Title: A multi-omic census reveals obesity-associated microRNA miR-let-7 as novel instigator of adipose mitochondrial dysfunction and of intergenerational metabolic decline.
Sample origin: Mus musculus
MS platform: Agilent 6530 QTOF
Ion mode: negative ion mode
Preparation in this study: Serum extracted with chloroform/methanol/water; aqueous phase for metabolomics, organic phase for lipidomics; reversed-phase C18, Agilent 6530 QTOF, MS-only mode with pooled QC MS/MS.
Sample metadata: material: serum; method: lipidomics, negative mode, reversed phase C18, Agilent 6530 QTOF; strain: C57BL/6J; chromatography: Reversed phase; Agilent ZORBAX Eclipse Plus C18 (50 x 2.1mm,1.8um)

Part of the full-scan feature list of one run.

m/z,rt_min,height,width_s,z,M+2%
364.976,9.37,1.3e3,58,-,-
663.009,9.37,1.1e3,16,-,-
311.169,9.38,1.2e3,20,-,-
447.026,9.39,1.6e3,7,-,-
724.996,9.39,1.1e3,71,-,-
297.087,9.39,1.5e3,4,-,-
195.084,9.39,1.2e3,18,-,-
223.140,9.40,2.8e3,12,-,-
155.000,9.40,2.7e3,19,-,-
440.996,9.40,1.8e3,5,-,-
169.062,9.40,1.2e3,7,-,-
174.002,9.41,1.9e3,109,-,-
198.975,9.41,1.4e3,14,-,-
613.005,9.42,2.4e3,333,-,-
280.977,9.43,2.4e3,3,-,-
482.150,9.43,1.4e3,25,-,-
138.019,9.43,1.2e3,4,-,-
159.110,9.43,1.2e3,11,-,-
485.007,9.44,2.0e3,50,-,-
454.122,9.44,1.1e3,3,-,-
389.998,9.44,1.1e3,3,-,-
449.000,9.44,2.2e3,109,-,-
301.009,9.44,1.5e3,32,-,-
219.006,9.44,1.4e3,7,-,-
288.017,9.44,1.4e3,3,-,-
155.028,9.44,1.3e3,7,-,-
731.010,9.44,1.3e3,73,-,-
826.999,9.44,1.1e3,10,-,-
192.959,9.44,1.1e3,27,-,-
337.229,9.45,1.3e3,9,-,-
233.031,9.45,1.2e3,6,-,-
182.990,9.45,1.2e3,8,-,-
234.978,9.45,1.1e3,8,-,-
217.121,9.46,2.7e3,28,-,-
337.233,9.46,1.1e3,4,-,-
766.727,9.47,2.4e3,9,1,25
489.284,9.47,1.5e3,58,-,-
142.116,9.47,1.1e3,2,-,-
390.006,9.47,1.1e3,3,-,-
277.183,9.48,2.0e3,48,-,-
560.991,9.48,1.3e3,24,-,-
146.970,9.48,1.1e3,7,-,-
454.117,9.49,1.6e3,74,-,-
675.019,9.49,1.3e3,38,-,-
181.071,9.49,1.3e3,5,-,-
396.987,9.49,1.2e3,13,-,-
687.007,9.49,1.2e3,22,-,-
367.000,9.50,1.6e3,17,-,-
269.089,9.51,2.1e3,15,-,-
375.176,9.51,1.4e3,18,-,-
321.001,9.52,2.4e3,28,-,-
288.013,9.52,1.6e3,6,-,-
736.714,9.52,1.2e3,11,1,-
744.996,9.52,1.2e3,12,-,-
752.709,9.53,1.6e3,8,1,-
796.736,9.53,1.5e3,9,1,-
387.195,9.53,1.4e3,8,-,-
826.991,9.53,1.2e3,5,-,-
202.032,9.53,1.2e3,6,-,-
219.007,9.53,1.7e3,25,-,-
239.001,9.53,1.5e3,2,-,-
301.006,9.53,1.3e3,4,-,-
745.005,9.53,1.1e3,28,-,-
283.031,9.55,3.0e3,44,-,-
341.110,9.55,2.1e3,101,-,-
301.008,9.56,1.4e3,18,-,-
447.028,9.57,1.8e3,13,-,-
179.056,9.57,1.7e3,15,-,-
859.007,9.57,1.2e3,77,-,-
499.165,9.57,1.1e3,3,-,-
373.198,9.57,1.1e3,8,-,-
240.978,9.58,1.9e3,25,-,-
182.988,9.58,1.2e3,12,-,-
686.998,9.58,1.1e3,10,-,-
353.203,9.59,1.8e3,83,-,-
684.979,9.59,1.3e3,51,-,-
303.000,9.59,1.3e3,75,-,-
364.975,9.60,1.3e3,2,-,-
197.965,9.63,1.2e3,4,-,-
159.076,9.63,2.1e3,4,-,-
203.027,9.63,1.7e3,36,-,-
202.029,9.63,1.3e3,17,-,-
478.990,9.64,1.3e3,2,-,-
401.134,9.65,1.3e3,12,-,-
826.992,9.65,1.1e3,4,-,-
687.006,9.67,1.4e3,9,-,-
234.975,9.67,1.3e3,18,-,-
282.974,9.67,1.2e3,55,-,-
397.225,9.67,1.2e3,45,-,-
192.959,9.67,1.2e3,8,-,-
297.082,9.68,1.7e3,40,-,-
423.138,9.68,1.5e3,9,-,-
274.961,9.68,1.3e3,3,-,-
169.062,9.68,1.2e3,6,-,-
284.266,9.68,1.1e3,48,-,-
374.993,9.69,3.0e3,205,-,-
225.018,9.69,1.8e3,29,-,-
225.998,9.69,1.1e3,6,-,-
276.995,9.70,2.4e3,5,-,-
531.001,9.70,2.3e3,150,-,-
487.304,9.70,1.1e3,28,-,-
253.032,9.71,1.8e3,40,-,-
1036.995,9.72,1.2e3,4,-,-
238.998,9.72,1.1e3,8,-,-
669.001,9.73,1.7e3,5,-,-
155.028,9.74,1.5e3,11,-,-
750.732,9.75,2.0e3,8,-,-
197.963,9.75,1.8e3,88,-,-
155.000,9.76,3.0e3,29,-,-
811.755,9.76,1.4e3,8,-,-
288.012,9.77,1.7e3,6,-,-
766.726,9.78,2.4e3,8,1,-
864.727,9.78,1.3e3,6,-,-
499.170,9.78,1.2e3,24,-,-
810.752,9.78,2.3e3,9,-,-
101.017,9.78,1.4e3,3,-,-
478.990,9.79,1.4e3,12,-,-
182.988,9.79,1.1e3,4,-,-
415.300,9.79,1.1e3,5,-,-
239.003,9.80,1.1e3,4,-,-
956.981,9.81,1.7e3,32,-,-
396.984,9.81,1.2e3,19,-,-
221.001,9.82,1.6e3,4,-,-
233.031,9.82,1.2e3,23,-,-
438.968,9.82,1.5e3,89,-,-
305.164,9.83,2.3e3,5,-,-
366.999,9.83,1.6e3,11,-,-
155.029,9.84,1.5e3,3,-,-
605.003,9.84,1.5e3,7,-,-
299.142,9.84,1.4e3,3,-,-
421.156,9.85,1.6e3,10,-,-
827.000,9.85,1.1e3,18,-,-
113.071,9.86,2.4e3,8,-,-
134.046,9.87,1.4e3,36,-,-
285.183,9.88,2.5e3,4,-,-
523.002,9.88,1.7e3,63,-,-
423.130,9.88,1.3e3,11,-,-
401.131,9.88,1.2e3,7,-,-
1036.999,9.88,1.1e3,9,-,-
128.032,9.88,1.1e3,14,-,-
198.974,9.89,1.3e3,4,-,-
381.225,9.89,1.1e3,12,-,-
520.967,9.91,1.5e3,44,-,-
471.019,9.91,1.2e3,6,-,-
469.208,9.91,1.1e3,5,-,-
529.025,9.91,1.1e3,6,-,-
379.085,9.92,1.2e3,11,-,-
138.020,9.92,1.2e3,30,-,-
277.184,9.92,2.0e3,31,-,-
253.031,9.93,1.9e3,6,-,-
777.007,9.93,1.5e3,109,-,-
337.230,9.93,1.3e3,21,-,-
203.026,9.94,1.9e3,6,-,-
195.085,9.94,1.5e3,5,-,-
311.168,9.94,1.5e3,40,-,-
675.022,9.94,1.3e3,34,-,-
160.060,9.96,1.2e3,3,-,-
217.121,9.97,2.7e3,11,-,-
240.097,9.97,1.4e3,73,-,-
269.244,9.97,1.2e3,32,-,-
240.978,9.97,1.5e3,4,-,-
757.023,9.97,1.1e3,62,-,-
155.005,9.98,2.8e3,6,-,-
400.145,9.98,2.6e3,205,-,-
113.072,9.98,2.5e3,3,-,-
150.999,9.98,1.4e3,36,-,-
423.130,9.98,1.2e3,3,-,-
511.349,10.00,1.9e3,111,-,-
219.004,10.00,1.6e3,13,-,-
949.010,10.01,1.3e3,17,-,-
197.049,10.02,2.5e3,37,-,-
253.031,10.02,1.8e3,11,-,-
203.029,10.02,1.6e3,7,-,-
605.001,10.02,1.4e3,16,-,-
375.178,10.02,1.4e3,28,-,-
446.979,10.02,1.1e3,5,-,-
301.008,10.02,1.6e3,14,-,-
340.124,10.02,1.6e3,52,-,-
383.172,10.02,1.6e3,70,-,-
155.027,10.03,1.4e3,4,-,-
629.013,10.03,1.3e3,23,-,-
499.169,10.03,1.1e3,6,-,-
101.002,10.04,2.7e3,18,-,-
341.113,10.04,1.5e3,4,-,-
499.032,10.04,1.4e3,24,-,-
367.003,10.04,1.3e3,15,-,-
202.032,10.04,1.3e3,8,-,-
745.008,10.04,1.2e3,5,-,-
240.976,10.05,1.6e3,3,-,-
724.995,10.05,1.4e3,13,-,-
1020.896,10.06,1.3e3,4,1,-
455.090,10.06,1.1e3,4,-,-
471.028,10.06,1.3e3,14,-,-
403.119,10.06,1.3e3,57,-,-
449.001,10.07,2.2e3,37,-,-
422.995,10.07,1.2e3,27,-,-
389.030,10.07,1.2e3,5,-,-
430.155,10.07,1.1e3,37,-,-
826.996,10.07,1.1e3,13,-,-
288.015,10.09,1.7e3,12,-,-
240.979,10.09,1.6e3,21,-,-
383.173,10.09,1.4e3,16,-,-
325.183,10.10,1.2e3,47,-,-
423.128,10.11,1.3e3,6,-,-
792.854,10.11,1.1e3,4,-,-
182.989,10.11,1.3e3,22,-,-
138.020,10.11,1.3e3,14,-,-
1047.908,10.11,1.2e3,4,-,-
311.171,10.12,1.1e3,6,-,-
440.998,10.13,2.0e3,77,-,-
297.082,10.13,1.6e3,3,-,-
159.076,10.14,1.9e3,10,-,-
181.069,10.14,1.5e3,48,-,-
234.975,10.14,1.1e3,28,-,-
341.114,10.15,1.7e3,2,-,-
160.058,10.15,1.2e3,14,-,-
547.016,10.15,1.1e3,24,-,-
1046.913,10.15,1.1e3,4,-,-
203.029,10.16,1.6e3,5,-,-
581.029,10.16,1.4e3,5,-,-
195.083,10.17,1.4e3,9,-,-
465.012,10.17,1.1e3,66,-,-
379.086,10.17,1.1e3,31,-,-
220.998,10.18,1.8e3,22,-,-
146.971,10.18,1.2e3,38,-,-
471.023,10.18,1.1e3,3,-,-
142.116,10.20,1.2e3,10,-,-
225.998,10.20,1.1e3,5,-,-
499.174,10.21,1.1e3,3,-,-
472.006,10.21,1.2e3,19,-,-
100.999,10.22,2.3e3,3,-,-
341.109,10.22,1.9e3,32,-,-
309.176,10.23,1.7e3,3,-,-
239.002,10.23,1.4e3,7,-,-
605.008,10.23,1.3e3,6,-,-
469.202,10.23,1.1e3,4,-,-
794.759,10.24,2.0e3,7,1,-
684.980,10.24,1.4e3,11,-,-
838.784,10.24,1.3e3,7,1,-
520.969,10.25,1.8e3,22,-,-
146.969,10.26,1.3e3,7,-,-
383.012,10.26,1.2e3,30,-,-
139.005,10.26,1.1e3,20,-,-
581.026,10.26,1.1e3,3,-,-
217.122,10.26,2.6e3,3,-,-
101.004,10.26,2.3e3,9,-,-
179.057,10.26,2.0e3,43,-,-
337.228,10.26,1.3e3,9,-,-
456.021,10.26,1.1e3,8,-,-
636.009,10.26,1.1e3,26,-,-
311.167,10.27,1.3e3,11,-,-
472.011,10.27,1.1e3,3,-,-
155.001,10.28,2.5e3,14,-,-
155.028,10.28,1.9e3,14,-,-
892.826,10.28,1.4e3,8,1,-
447.028,10.29,1.9e3,7,-,-
581.036,10.29,1.4e3,3,-,-
489.287,10.29,1.2e3,10,-,-
381.224,10.29,1.1e3,11,-,-
181.071,10.29,1.1e3,7,-,-
1037.008,10.30,1.2e3,18,-,-
663.016,10.30,1.1e3,11,-,-
203.025,10.31,1.4e3,6,-,-
269.242,10.31,1.1e3,9,-,-
288.013,10.32,1.9e3,6,-,-
239.001,10.32,1.2e3,4,-,-
217.121,10.33,2.4e3,5,-,-
159.076,10.33,2.0e3,13,-,-
423.134,10.33,1.4e3,16,-,-
282.975,10.33,1.4e3,16,-,-
1079.980,10.33,1.2e3,58,-,-
113.071,10.34,2.5e3,7,-,-
504.999,10.34,2.3e3,56,-,-
311.172,10.34,1.3e3,9,-,-
261.134,10.35,1.2e3,15,-,-
471.024,10.35,1.1e3,6,-,-
285.008,10.35,1.1e3,6,-,-
358.997,10.35,2.6e3,88,-,-
197.049,10.35,2.6e3,24,-,-
155.005,10.36,2.7e3,6,-,-
375.178,10.36,1.5e3,22,-,-
307.997,10.36,1.3e3,4,-,-
382.130,10.36,1.2e3,15,-,-
489.282,10.37,1.3e3,16,-,-
198.975,10.38,1.7e3,29,-,-
454.117,10.38,1.4e3,21,-,-
955.024,10.38,1.4e3,60,-,-
908.998,10.38,1.2e3,16,-,-
827.001,10.38,1.2e3,17,-,-
233.030,10.38,1.1e3,22,-,-
471.029,10.39,1.3e3,16,-,-
160.059,10.39,1.1e3,18,-,-
423.126,10.40,1.4e3,5,-,-
449.002,10.40,2.2e3,38,-,-
307.027,10.40,1.7e3,84,-,-
150.999,10.40,1.6e3,45,-,-
274.962,10.40,1.3e3,22,-,-
225.997,10.40,1.3e3,13,-,-
181.068,10.41,1.1e3,7,-,-
827.004,10.41,1.1e3,4,-,-
472.004,10.42,1.2e3,12,-,-
171.099,10.42,1.2e3,7,-,-
195.085,10.42,1.1e3,5,-,-
142.117,10.43,1.2e3,4,-,-
581.030,10.45,1.3e3,12,-,-
381.226,10.45,1.1e3,25,-,-
319.230,10.45,1.3e3,72,-,-
325.182,10.45,1.1e3,12,-,-
447.024,10.46,2.4e3,37,-,-
906.846,10.46,1.5e3,8,1,-
269.245,10.46,1.2e3,8,-,-
465.014,10.46,1.1e3,20,-,-
240.977,10.47,1.4e3,5,-,-
192.959,10.47,1.2e3,14,-,-
212.099,10.47,1.1e3,12,-,-
283.031,10.48,3.2e3,47,-,-
101.004,10.48,2.0e3,6,-,-
297.083,10.48,1.7e3,23,-,-
464.135,10.48,1.1e3,52,-,-
422.131,10.49,3.1e3,279,1,-
197.051,10.49,2.2e3,6,-,-
389.027,10.49,1.7e3,37,-,-
367.008,10.49,1.2e3,2,-,-
195.084,10.49,1.2e3,5,-,-
529.019,10.49,1.2e3,8,-,-
182.990,10.50,1.2e3,15,-,-
98.940,10.50,1.5e3,83,-,-
949.005,10.50,1.2e3,26,-,-
687.004,10.51,1.3e3,62,-,-
383.011,10.51,1.3e3,26,-,-
202.031,10.52,1.6e3,15,-,-
745.001,10.52,1.2e3,26,-,-
225.995,10.52,1.2e3,7,-,-
487.303,10.53,1.3e3,51,-,-
769.001,10.54,1.1e3,16,-,-
155.001,10.55,2.9e3,13,-,-
783.027,10.55,1.5e3,4,-,-
301.008,10.55,1.5e3,36,-,-
693.007,10.55,1.1e3,7,-,-
101.003,10.56,2.2e3,4,-,-
499.169,10.56,1.2e3,7,-,-
629.018,10.56,1.2e3,13,-,-
381.158,10.56,1.1e3,4,-,-
865.021,10.56,1.1e3,15,-,-
98.939,10.58,1.5e3,5,-,-
220.998,10.59,1.7e3,16,-,-
253.034,10.59,1.6e3,4,-,-
240.981,10.59,1.5e3,15,-,-
827.001,10.59,1.2e3,5,-,-
100.998,10.60,2.1e3,8,-,-
581.022,10.60,1.3e3,7,-,-
139.006,10.60,1.1e3,11,-,-
308.000,10.60,1.1e3,12,-,-
605.002,10.60,1.6e3,41,-,-
499.035,10.60,1.5e3,24,-,-
221.001,10.60,1.5e3,20,-,-
456.025,10.60,1.2e3,19,-,-
303.001,10.60,1.1e3,6,-,-
358.996,10.61,2.3e3,15,-,-
113.989,10.61,2.0e3,106,-,-
174.002,10.61,1.5e3,21,-,-
422.995,10.61,1.2e3,32,-,-
239.001,10.61,1.1e3,3,-,-
483.140,10.61,1.1e3,3,-,-
155.007,10.62,2.4e3,5,-,-
159.076,10.62,2.0e3,2,-,-
219.006,10.62,1.6e3,52,-,-
240.978,10.62,1.5e3,5,-,-
403.122,10.62,1.2e3,14,-,-
531.004,10.63,2.0e3,81,-,-
731.013,10.63,1.6e3,64,-,-
511.016,10.63,1.3e3,60,-,-
101.018,10.64,1.6e3,8,-,-
717.025,10.64,1.2e3,18,-,-
447.030,10.64,2.3e3,6,-,-
364.976,10.64,1.8e3,55,-,-
454.118,10.64,1.3e3,39,-,-
203.028,10.65,1.9e3,28,-,-
381.165,10.65,1.1e3,5,-,-
482.150,10.66,1.6e3,119,-,-
471.027,10.66,1.3e3,9,-,-
961.039,10.66,1.3e3,11,-,-
822.790,10.66,1.1e3,8,1,-
382.130,10.67,1.3e3,27,-,-
814.990,10.67,1.1e3,22,-,-
920.867,10.68,1.9e3,9,1,-
792.026,10.68,1.4e3,74,-,-
225.997,10.68,1.3e3,4,-,-
181.070,10.68,1.2e3,10,-,-
946.894,10.68,1.1e3,3,-,-
643.218,10.68,1.1e3,27,-,-
238.998,10.69,1.5e3,18,-,-
777.614,10.69,1.5e3,18,-,-
798.042,10.69,1.1e3,23,-,-
777.007,10.69,1.8e3,36,-,-
142.115,10.70,1.1e3,7,-,-
352.213,10.71,1.5e3,53,-,-
340.124,10.71,1.4e3,34,-,-
155.000,10.72,2.7e3,11,-,-
308.001,10.72,1.3e3,19,-,-
